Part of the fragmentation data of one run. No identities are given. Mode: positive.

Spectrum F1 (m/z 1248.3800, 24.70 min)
681.137; 22
755.083; 32
903.200; 33
977.113; 128
1198.315; 186
1199.232; 999
1199.889; 22

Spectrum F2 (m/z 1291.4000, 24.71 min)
574.334; 483
852.771; 601
1014.777; 355
1159.069; 446
1204.279; 317
1230.734; 431
1232.093; 826
1264.030; 333
1272.683; 849
1274.049; 999

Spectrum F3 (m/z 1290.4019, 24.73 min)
607.648; 370
1090.070; 184
1114.827; 320
1170.004; 222
1205.546; 245
1225.036; 182
1237.830; 237
1238.877; 292
1239.648; 392
1272.165; 999

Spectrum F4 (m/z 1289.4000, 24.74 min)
912.805; 597
979.860; 416
1045.619; 531
1093.028; 506
1115.339; 999
1186.153; 872
1226.826; 490
1230.024; 608
1253.022; 474
1270.927; 630

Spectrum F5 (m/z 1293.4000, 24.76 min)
438.312; 327
654.557; 356
685.002; 366
719.366; 435
902.685; 343
1081.707; 302
1216.136; 999
1238.315; 364
1274.728; 337
1275.502; 297

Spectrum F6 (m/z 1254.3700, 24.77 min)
981.260; 32
983.258; 43
1203.531; 44
1205.157; 999

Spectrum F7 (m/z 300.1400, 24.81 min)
158.029; 256
168.160; 247
176.055; 185
205.173; 105
240.050; 306
240.934; 100
264.156; 283
269.236; 99
282.202; 999
283.105; 858

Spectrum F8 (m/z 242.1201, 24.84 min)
98.064; 41
181.920; 999
182.943; 117
184.125; 49
199.183; 35
199.957; 39
206.215; 29
214.126; 24
224.127; 197
225.110; 77

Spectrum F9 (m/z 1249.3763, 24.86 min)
903.263; 21
904.277; 26
976.940; 37
978.208; 133
1186.159; 39
1198.462; 31
1199.432; 220
1200.164; 999

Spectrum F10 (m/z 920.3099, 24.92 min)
147.066; 125
149.045; 492
207.032; 208
221.084; 999
225.043; 665
239.095; 346
281.051; 408
295.103; 188
299.061; 299
355.069; 126

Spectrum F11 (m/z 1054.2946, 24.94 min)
149.045; 817
221.084; 999
225.043; 599
281.051; 999
285.009; 418
299.062; 713
341.017; 610
355.070; 942
356.070; 506
359.028; 496

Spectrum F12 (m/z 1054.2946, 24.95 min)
149.045; 614
221.084; 799
225.043; 538
281.051; 868
285.009; 384
299.061; 633
341.017; 593
355.070; 999
359.029; 449
415.037; 339

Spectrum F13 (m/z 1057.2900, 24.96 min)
149.045; 948
221.084; 999
225.043; 669
281.051; 845
285.009; 399
299.062; 600
341.017; 546
355.070; 805
356.070; 538
357.067; 463

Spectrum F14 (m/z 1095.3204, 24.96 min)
343.172; 168
520.379; 273
788.451; 159
982.838; 340
993.488; 189
1033.708; 263
1037.897; 594
1051.791; 311
1077.918; 780
1078.744; 999

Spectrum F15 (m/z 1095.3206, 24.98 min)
787.613; 541
928.958; 819
939.039; 496
951.000; 598
1034.832; 442
1060.392; 889
1074.558; 738
1076.937; 558
1077.926; 999
1081.309; 938

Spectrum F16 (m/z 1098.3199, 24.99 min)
674.577; 482
758.146; 389
967.944; 456
983.612; 389
1010.945; 692
1062.894; 840
1075.957; 515
1078.471; 614
1079.706; 895
1083.143; 999

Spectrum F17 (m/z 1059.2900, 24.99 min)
149.045; 999
221.084; 801
225.043; 509
281.051; 693
283.048; 510
299.061; 558
343.016; 435
355.070; 544
356.071; 600
357.067; 739

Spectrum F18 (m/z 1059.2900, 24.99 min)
281.004; 320
282.995; 471
355.005; 642
356.011; 599
357.020; 999
358.021; 511
430.028; 337
431.072; 456
432.011; 349
506.121; 322

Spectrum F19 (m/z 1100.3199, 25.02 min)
868.950; 467
968.792; 520
969.840; 552
1011.533; 517
1039.576; 461
1051.042; 681
1054.799; 779
1057.876; 629
1081.793; 999
1082.602; 915

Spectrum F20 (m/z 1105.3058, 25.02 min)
673.427; 202
728.239; 205
760.685; 187
761.822; 354
807.832; 388
910.618; 209
1049.887; 175
1084.025; 367
1087.854; 999
1088.703; 309

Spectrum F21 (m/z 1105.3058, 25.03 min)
759.633; 515
760.582; 999
1044.541; 400
1047.153; 396
1056.063; 595
1059.243; 525
1071.878; 391
1076.941; 540
1087.030; 956
1087.829; 903

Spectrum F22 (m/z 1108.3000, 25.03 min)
357.080; 252
729.442; 291
1020.070; 498
1049.830; 536
1064.068; 286
1073.317; 263
1074.851; 999
1075.792; 813
1076.814; 465
1090.651; 338

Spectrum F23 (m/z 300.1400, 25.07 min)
114.107; 104
169.110; 396
178.030; 60
213.196; 69
225.116; 108
240.038; 190
242.191; 129
254.271; 170
264.248; 322
283.194; 999

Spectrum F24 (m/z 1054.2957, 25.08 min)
149.045; 734
221.084; 801
225.042; 574
281.051; 746
285.010; 460
299.061; 581
341.017; 617
355.070; 999
356.070; 437
359.029; 407

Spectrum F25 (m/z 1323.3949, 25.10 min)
165.205; 35
180.979; 33
223.064; 123
237.079; 999
238.079; 204
239.076; 105
324.392; 37
413.436; 36
1037.500; 36
1205.523; 41

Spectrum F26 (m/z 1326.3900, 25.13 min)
137.078; 64
221.080; 59
223.063; 104
237.079; 999
238.080; 298
239.075; 222
283.904; 61
315.010; 58
486.247; 59
784.034; 62

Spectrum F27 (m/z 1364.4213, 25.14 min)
978.931; 395
1072.939; 244
1232.829; 283
1234.326; 253
1279.864; 235
1291.148; 396
1317.988; 259
1327.781; 274
1330.688; 753
1346.684; 999

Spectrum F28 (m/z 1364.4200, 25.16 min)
964.793; 653
998.951; 825
1057.764; 247
1173.061; 413
1231.870; 394
1302.885; 426
1304.012; 780
1305.258; 463
1327.943; 264
1346.037; 999

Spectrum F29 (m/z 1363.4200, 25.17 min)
898.046; 302
1122.057; 310
1234.127; 304
1299.892; 544
1302.665; 353
1303.453; 421
1306.814; 355
1319.040; 347
1345.045; 999
1345.797; 375

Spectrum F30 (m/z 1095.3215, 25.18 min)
789.540; 211
963.767; 275
1034.160; 203
1036.160; 295
1036.971; 278
1037.820; 210
1060.886; 210
1075.948; 225
1077.852; 999
1078.939; 984

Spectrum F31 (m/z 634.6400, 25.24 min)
252.269; 95
253.272; 120
264.269; 727
265.272; 999
266.275; 261
282.279; 165
283.282; 225
284.285; 65
368.389; 80
616.637; 160

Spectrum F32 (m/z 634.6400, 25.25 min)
264.220; 421
265.203; 517
266.190; 247
282.179; 43
283.195; 52
369.348; 41
603.604; 40
604.565; 147
615.731; 287
616.586; 999

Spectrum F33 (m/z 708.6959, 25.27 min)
409.420; 127
411.420; 252
603.653; 95
632.611; 999
645.783; 93
650.683; 749
672.949; 150
673.621; 228
690.616; 749
691.569; 693

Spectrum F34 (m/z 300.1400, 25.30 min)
128.114; 135
168.168; 71
169.102; 180
212.155; 70
213.063; 340
256.262; 100
261.787; 69
272.026; 151
282.179; 999
283.145; 786

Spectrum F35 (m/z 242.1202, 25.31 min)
127.113; 47
169.121; 73
181.887; 999
183.056; 89
184.048; 75
198.993; 45
199.969; 91
223.079; 43
224.106; 236
224.993; 122

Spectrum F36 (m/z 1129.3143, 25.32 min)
149.045; 889
221.084; 999
225.043; 728
281.051; 802
285.010; 449
299.062; 614
341.018; 659
355.070; 859
356.070; 337
359.029; 547

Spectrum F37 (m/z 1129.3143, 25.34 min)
149.045; 837
221.084; 999
225.043; 730
281.051; 867
285.010; 452
299.062; 665
341.018; 761
355.070; 923
356.071; 378
359.029; 575

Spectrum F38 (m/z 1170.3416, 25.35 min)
493.169; 212
779.127; 256
800.525; 238
1110.820; 370
1120.518; 244
1128.832; 188
1134.814; 184
1147.945; 234
1152.920; 999
1153.702; 454

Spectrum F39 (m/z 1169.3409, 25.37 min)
261.243; 539
267.333; 314
725.603; 569
894.956; 288
934.097; 819
1034.260; 346
1104.047; 974
1110.970; 999
1134.866; 629
1151.858; 115

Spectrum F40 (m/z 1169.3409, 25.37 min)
716.341; 211
808.574; 266
982.843; 437
1001.811; 297
1036.950; 285
1108.803; 298
1109.405; 228
1132.978; 275
1150.979; 460
1152.031; 999

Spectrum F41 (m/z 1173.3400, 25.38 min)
760.691; 386
875.761; 999
921.615; 387
957.972; 274
983.053; 173
1118.091; 301
1138.033; 336
1143.573; 426
1154.940; 988
1155.885; 356

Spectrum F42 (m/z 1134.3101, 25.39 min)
149.045; 999
221.085; 807
222.085; 464
225.043; 611
227.039; 494
282.051; 460
283.047; 479
301.059; 516
343.015; 809
357.066; 727

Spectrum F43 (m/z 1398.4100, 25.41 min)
1052.267; 21
1053.250; 24
1126.174; 39
1127.130; 106
1347.913; 106
1349.120; 999

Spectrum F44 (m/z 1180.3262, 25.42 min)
841.470; 260
847.579; 130
1022.849; 172
1059.847; 143
1121.387; 130
1124.484; 157
1134.726; 132
1149.899; 289
1162.923; 671
1163.778; 999

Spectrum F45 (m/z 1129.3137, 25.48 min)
149.045; 589
221.084; 999
225.043; 686
281.051; 697
285.010; 430
299.062; 482
341.018; 628
342.018; 296
355.070; 745
359.029; 486

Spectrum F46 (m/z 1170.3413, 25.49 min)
597.385; 391
879.952; 933
919.534; 456
939.180; 423
998.122; 340
1039.488; 602
1041.573; 999
1084.806; 652
1112.108; 559
1154.798; 792

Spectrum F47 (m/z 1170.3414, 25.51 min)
454.120; 316
755.398; 339
781.755; 324
836.648; 247
1083.966; 252
1110.800; 288
1120.675; 619
1134.798; 302
1152.668; 298
1154.013; 999

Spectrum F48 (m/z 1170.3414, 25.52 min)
352.008; 91
712.900; 261
741.532; 157
792.785; 96
821.828; 89
836.624; 105
1076.579; 116
1134.774; 115
1151.881; 168
1152.696; 999

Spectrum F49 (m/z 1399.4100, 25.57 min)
429.095; 34
1126.360; 30
1127.452; 84
1128.266; 51
1349.625; 247
1350.350; 999
1351.169; 29
1361.889; 25
1381.025; 29
1381.965; 52

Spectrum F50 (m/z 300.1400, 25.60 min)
123.061; 154
202.036; 73
218.190; 88
240.039; 464
241.139; 270
254.212; 121
258.084; 143
264.258; 100
282.222; 970
283.166; 999

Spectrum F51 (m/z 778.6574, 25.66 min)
209.011; 163
221.048; 646
225.007; 117
227.024; 120
237.043; 999
239.059; 648
253.038; 628
255.054; 273
271.049; 253
654.620; 130

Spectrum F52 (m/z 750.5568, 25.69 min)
451.346; 278
453.437; 999
477.357; 985
479.411; 303
491.385; 319
535.407; 223
575.482; 813
715.682; 264
732.586; 273
733.658; 212

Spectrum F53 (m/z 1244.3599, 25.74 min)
335.223; 124
519.428; 82
896.085; 81
1054.935; 96
1056.847; 193
1184.945; 105
1185.981; 86
1195.762; 68
1212.670; 62
1225.994; 999

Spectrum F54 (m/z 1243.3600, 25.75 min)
849.760; 298
923.754; 35
1081.922; 104
1111.023; 91
1165.739; 55
1185.221; 162
1205.854; 78
1225.036; 391
1226.024; 999

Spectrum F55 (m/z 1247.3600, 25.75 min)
428.166; 378
628.209; 410
776.357; 166
877.341; 487
912.698; 209
1159.148; 296
1190.163; 625
1203.035; 269
1208.828; 262
1218.659; 999

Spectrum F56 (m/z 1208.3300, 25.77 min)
283.084; 509
343.105; 457
355.081; 499
356.119; 481
357.124; 852
429.145; 627
430.082; 691
431.065; 999
432.180; 846
506.091; 461

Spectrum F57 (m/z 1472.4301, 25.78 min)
756.305; 38
831.373; 77
1199.538; 33
1288.081; 37
1352.905; 40
1423.130; 999
1423.759; 141
1451.235; 46
1454.100; 51
1454.977; 29

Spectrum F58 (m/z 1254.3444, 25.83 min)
1040.199; 186
1118.108; 189
1163.851; 194
1166.056; 187
1180.194; 240
1209.100; 331
1210.085; 209
1213.106; 251
1235.972; 692
1236.844; 999

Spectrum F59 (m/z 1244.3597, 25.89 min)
688.693; 101
897.711; 209
1032.224; 108
1101.806; 96
1185.888; 145
1200.117; 153
1209.551; 197
1217.797; 113
1226.921; 999
1227.956; 562

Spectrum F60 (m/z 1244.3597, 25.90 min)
897.729; 77
922.781; 68
1113.006; 76
1113.918; 85
1139.638; 61
1162.964; 83
1185.752; 85
1208.756; 92
1225.937; 999
1226.995; 744

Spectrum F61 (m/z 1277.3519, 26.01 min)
149.045; 943
221.084; 999
225.043; 672
281.051; 977
285.010; 467
299.062; 710
341.018; 717
355.069; 730
359.029; 525
415.036; 315

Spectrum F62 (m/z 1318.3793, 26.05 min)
535.209; 603
696.335; 405
897.644; 596
1143.269; 582
1217.118; 598
1230.786; 618
1265.537; 999
1267.242; 909
1273.152; 449
1301.638; 634

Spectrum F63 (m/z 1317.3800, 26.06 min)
675.581; 288
687.841; 542
907.605; 283
1185.118; 403
1256.583; 275
1259.158; 299
1266.606; 267
1271.018; 268
1299.089; 559
1299.978; 999

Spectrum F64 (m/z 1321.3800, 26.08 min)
649.521; 325
1135.941; 566
1170.059; 499
1181.666; 257
1257.124; 367
1260.836; 999
1261.911; 350
1284.923; 305
1303.443; 314
1304.801; 322

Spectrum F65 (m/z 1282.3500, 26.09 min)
342.028; 285
343.035; 241
355.163; 299
356.129; 318
357.081; 999
359.164; 295
430.117; 266
431.164; 471
433.151; 286
505.223; 360

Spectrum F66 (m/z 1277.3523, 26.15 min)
281.048; 642
340.987; 306
355.073; 855
356.133; 377
357.139; 280
429.136; 999
430.217; 410
431.131; 214
503.104; 294
504.141; 222

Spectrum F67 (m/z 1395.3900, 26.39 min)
714.582; 667
1048.023; 193
1112.536; 626
1132.016; 301
1160.967; 171
1187.171; 230
1206.926; 128
1339.773; 259
1376.734; 999
1377.808; 427

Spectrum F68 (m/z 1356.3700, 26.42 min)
281.113; 389
343.094; 366
355.161; 598
357.212; 611
358.135; 343
429.251; 478
430.101; 632
431.124; 999
432.154; 384
433.109; 424

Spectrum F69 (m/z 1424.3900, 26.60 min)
324.999; 148
327.033; 78
341.031; 490
355.039; 788
359.105; 48
369.131; 59
415.086; 125
429.085; 999
503.041; 542
577.190; 38

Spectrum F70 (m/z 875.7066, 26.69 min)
573.452; 111
593.440; 70
595.453; 999
596.445; 85
597.477; 69
599.494; 72
621.479; 684
622.465; 54
857.729; 27
875.704; 552

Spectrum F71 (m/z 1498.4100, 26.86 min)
326.985; 188
340.979; 134
355.002; 999
429.072; 934
503.083; 315
910.971; 92
1306.140; 79
1463.822; 94
1465.252; 206
1480.038; 222

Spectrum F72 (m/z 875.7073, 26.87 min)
573.501; 52
575.536; 119
593.451; 93
595.484; 688
597.494; 999
598.468; 67
619.467; 963
620.442; 78
621.483; 130
875.704; 877

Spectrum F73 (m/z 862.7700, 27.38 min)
562.513; 477
563.535; 667
564.534; 737
565.520; 713
577.535; 334
588.556; 380
589.591; 420
602.531; 517
603.544; 642
845.768; 999

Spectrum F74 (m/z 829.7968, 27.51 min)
95.085; 61
109.101; 45
123.117; 31
135.117; 25
225.221; 106
254.285; 20
272.296; 84
299.258; 25
523.471; 433
570.547; 999

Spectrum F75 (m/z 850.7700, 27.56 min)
549.590; 350
550.531; 968
551.512; 999
576.542; 530
577.548; 691
578.561; 356
579.543; 420
604.555; 197
605.565; 274
833.700; 305

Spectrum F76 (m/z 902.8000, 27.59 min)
339.241; 20
601.579; 322
602.529; 874
603.514; 999
604.523; 369
605.510; 342
867.741; 88
884.724; 130
885.766; 721

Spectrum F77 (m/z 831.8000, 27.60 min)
523.458; 118
524.439; 384
525.441; 327
549.506; 112
570.522; 276
571.516; 897
572.503; 999
575.442; 213
577.468; 67
814.725; 77

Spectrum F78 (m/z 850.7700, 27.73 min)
550.506; 221
551.508; 440
552.498; 670
553.489; 665
575.517; 223
576.495; 767
577.497; 999
578.495; 117
579.505; 143
833.661; 135

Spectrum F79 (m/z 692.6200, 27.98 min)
287.264; 29
369.315; 545
370.315; 999
371.431; 764
455.295; 29
464.100; 25
579.522; 28
617.385; 39
674.675; 133
675.616; 336

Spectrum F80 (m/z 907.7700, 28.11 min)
603.548; 143
605.557; 91
606.579; 73
607.567; 55
623.530; 338
625.522; 999
626.494; 43
627.539; 226
651.560; 64
907.763; 544

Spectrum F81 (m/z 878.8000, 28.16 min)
576.557; 84
577.539; 365
578.560; 999
579.526; 959
580.525; 78
581.561; 77
603.614; 152
604.573; 545
605.559; 636
861.733; 209

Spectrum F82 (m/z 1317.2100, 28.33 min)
1035.485; 44
1184.841; 86
1227.062; 113
1228.073; 99
1254.597; 68
1267.917; 188
1278.969; 92
1282.049; 143
1298.970; 999
1300.027; 947

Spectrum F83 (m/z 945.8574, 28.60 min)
575.456; 291
576.431; 414
604.529; 545
645.607; 484
646.560; 999
647.651; 363
648.652; 489
672.602; 561
927.795; 519
928.860; 722

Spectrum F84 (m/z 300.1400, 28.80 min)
167.943; 676
186.115; 376
187.175; 530
210.107; 360
225.211; 277
240.091; 490
254.132; 306
264.100; 430
282.193; 716
283.094; 999

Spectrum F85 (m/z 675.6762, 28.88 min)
305.260; 879
306.255; 999
307.252; 400
369.350; 137
370.428; 53
371.435; 53
615.586; 51
639.419; 23
657.654; 186
658.655; 24

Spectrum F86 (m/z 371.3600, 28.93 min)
161.080; 433
216.126; 430
234.180; 488
244.153; 999
245.163; 508
258.209; 571
259.205; 449
260.212; 616
274.214; 465
288.228; 585

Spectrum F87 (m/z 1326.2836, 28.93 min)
1057.291; 806
1209.277; 421
1253.074; 784
1267.015; 874
1268.011; 999
1269.180; 585
1284.780; 635
1297.388; 836
1298.242; 410
1309.262; 453

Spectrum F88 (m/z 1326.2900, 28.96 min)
1047.051; 389
1159.936; 418
1161.402; 427
1201.602; 371
1267.638; 355
1283.181; 584
1285.297; 999
1287.885; 547
1295.887; 570
1308.904; 979

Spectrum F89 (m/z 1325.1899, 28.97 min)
673.723; 267
674.641; 910
733.334; 244
736.615; 363
1266.167; 401
1267.207; 347
1267.841; 242
1294.898; 821
1306.991; 999
1317.269; 220

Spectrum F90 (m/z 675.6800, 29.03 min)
305.254; 672
306.253; 999
307.240; 341
369.456; 65
370.409; 34
371.396; 21
657.770; 42

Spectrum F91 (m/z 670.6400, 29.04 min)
283.235; 23
303.151; 999
369.290; 96
370.314; 71
371.297; 78
425.321; 25
624.428; 25
652.486; 46
653.437; 43

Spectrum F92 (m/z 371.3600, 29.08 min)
162.042; 727
216.080; 576
234.219; 680
244.144; 999
245.162; 650
258.237; 584
260.270; 659
274.261; 564
288.234; 618
289.201; 752

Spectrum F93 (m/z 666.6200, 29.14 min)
309.343; 27
369.333; 999
553.403; 65
554.387; 56
608.599; 39
609.515; 102
610.415; 309
631.435; 281
648.516; 273
649.459; 366

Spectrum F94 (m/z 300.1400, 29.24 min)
121.098; 222
148.074; 262
240.241; 335
245.244; 839
256.267; 293
258.179; 182
264.176; 185
265.203; 256
269.174; 179
282.963; 999

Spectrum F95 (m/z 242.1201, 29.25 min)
142.049; 30
169.066; 46
181.998; 999
183.057; 114
184.035; 24
200.086; 63
206.261; 40
223.197; 62
224.062; 114
225.202; 73

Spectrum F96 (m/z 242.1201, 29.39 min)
135.097; 24
165.133; 26
169.159; 79
181.900; 999
182.999; 176
183.992; 53
196.084; 22
200.074; 85
224.200; 128
225.156; 52

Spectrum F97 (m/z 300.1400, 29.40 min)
168.125; 90
171.180; 127
174.996; 164
205.060; 170
224.897; 204
240.137; 130
241.898; 108
266.157; 90
282.286; 999
283.165; 486

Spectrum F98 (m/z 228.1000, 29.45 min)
112.054; 70
167.971; 999
169.021; 172
169.942; 563
186.789; 752
187.975; 113
192.209; 195
209.084; 67
210.021; 506
211.074; 530

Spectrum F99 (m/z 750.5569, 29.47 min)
620.313; 248
626.527; 253
662.815; 246
663.488; 287
688.055; 243
690.403; 462
692.274; 590
731.666; 665
732.549; 999
733.586; 597

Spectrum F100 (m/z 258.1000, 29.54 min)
146.975; 113
161.178; 161
175.217; 174
197.121; 127
198.132; 214
198.982; 195
216.164; 179
223.132; 166
240.127; 536
241.130; 999

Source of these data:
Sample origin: Homo sapiens
Mass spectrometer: LTQ Velos ETD
Sample: material: blood plasma; clinical group: undiagnosed disease network participant (proband or relative); method: LC-MS/MS lipidomics, positive mode
Data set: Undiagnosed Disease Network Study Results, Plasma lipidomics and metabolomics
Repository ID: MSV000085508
